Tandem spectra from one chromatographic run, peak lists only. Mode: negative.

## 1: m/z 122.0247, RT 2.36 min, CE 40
61.988 100
122.024 94

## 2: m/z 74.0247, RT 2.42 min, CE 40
74.025 100

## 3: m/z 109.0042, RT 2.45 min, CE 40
62.996 67
66.061 66
67.019 100

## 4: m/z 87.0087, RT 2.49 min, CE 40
51.888 25
87.009 100

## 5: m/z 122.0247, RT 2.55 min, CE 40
61.988 90
67.953 30
94.030 32
117.062 30
122.024 100

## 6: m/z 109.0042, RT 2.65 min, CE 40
50.896 71
59.013 100
61.841 65
66.595 63
67.002 74

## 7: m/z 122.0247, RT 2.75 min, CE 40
50.008 20
62.014 23
94.029 30
122.025 100

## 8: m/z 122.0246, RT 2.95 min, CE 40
61.988 24
94.030 28
107.883 25
122.024 100

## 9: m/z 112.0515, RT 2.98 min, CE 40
52.995 1
68.996 8
86.336 1
112.051 100

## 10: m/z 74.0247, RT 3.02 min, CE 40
68.828 1
74.025 100

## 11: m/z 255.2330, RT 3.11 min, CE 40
191.108 1
255.233 100

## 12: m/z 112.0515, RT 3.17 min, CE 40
68.996 7
112.052 100

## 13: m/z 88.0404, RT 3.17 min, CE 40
71.014 1
88.040 100

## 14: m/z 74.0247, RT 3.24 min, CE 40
74.025 100

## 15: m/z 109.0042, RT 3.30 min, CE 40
50.156 75
64.780 74
68.001 100
70.832 76
74.826 97
83.549 90

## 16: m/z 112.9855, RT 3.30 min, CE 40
68.996 100
112.986 9

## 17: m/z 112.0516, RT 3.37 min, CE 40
68.996 100
112.051 8

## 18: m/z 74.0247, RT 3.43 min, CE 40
74.025 100

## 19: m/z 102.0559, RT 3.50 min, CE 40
76.168 4
84.045 8
102.056 100

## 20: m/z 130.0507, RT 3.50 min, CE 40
130.087 100

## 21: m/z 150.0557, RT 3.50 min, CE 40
97.988 8
106.005 100
109.004 38
121.999 14
136.868 9

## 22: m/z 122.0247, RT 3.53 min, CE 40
60.037 14
61.988 23
94.030 31
122.024 100

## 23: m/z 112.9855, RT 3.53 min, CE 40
68.996 100
112.986 8

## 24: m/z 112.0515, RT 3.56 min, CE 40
68.996 100
112.051 38

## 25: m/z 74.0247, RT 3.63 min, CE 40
74.025 100

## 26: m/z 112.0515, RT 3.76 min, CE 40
68.996 13
93.051 1
112.052 100

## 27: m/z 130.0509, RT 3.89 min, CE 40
54.036 100

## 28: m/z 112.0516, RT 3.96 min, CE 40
51.063 1
68.996 28
112.052 100

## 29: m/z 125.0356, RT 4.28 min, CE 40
52.962 3
64.246 3
72.531 2
125.036 100

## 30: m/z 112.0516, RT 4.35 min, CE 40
68.996 25
112.052 100

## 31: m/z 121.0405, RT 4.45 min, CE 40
63.471 85
80.278 90
80.757 92
94.359 100

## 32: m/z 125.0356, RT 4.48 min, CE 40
54.347 3
61.538 3
63.918 3
67.081 3
86.439 3
121.191 3
125.036 100

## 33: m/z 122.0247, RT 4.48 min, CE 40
58.007 8
94.030 39
122.025 100

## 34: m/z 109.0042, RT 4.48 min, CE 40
51.233 38
56.831 35
59.013 94
65.998 100

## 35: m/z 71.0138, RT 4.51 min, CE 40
60.656 6
71.014 100

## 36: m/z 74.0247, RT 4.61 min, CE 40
65.879 1
74.025 100

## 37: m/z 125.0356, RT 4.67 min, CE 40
64.095 3
66.004 3
125.036 100

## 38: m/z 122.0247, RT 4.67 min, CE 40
94.030 38
108.976 8
122.025 100

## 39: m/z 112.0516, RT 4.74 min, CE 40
68.996 18
112.052 100

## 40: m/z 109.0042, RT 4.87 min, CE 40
52.603 64
61.676 71
63.709 69
68.264 83
87.078 100
99.947 79

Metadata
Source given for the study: Homo sapiens
Instrument: Thermo Q Exactive Plus Orbitrap
Study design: Metabolomics of myeloid cells isolated from glioblastoma patients, comparing tumor-infiltrating cells with peripheral blood cells. The study examines the creatine pathway in tumor-associated myeloid cells.
This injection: chromatography: HILIC; Water''s Xbridge amide (100 x 3mm, 3.5 um); material: Brain
Study: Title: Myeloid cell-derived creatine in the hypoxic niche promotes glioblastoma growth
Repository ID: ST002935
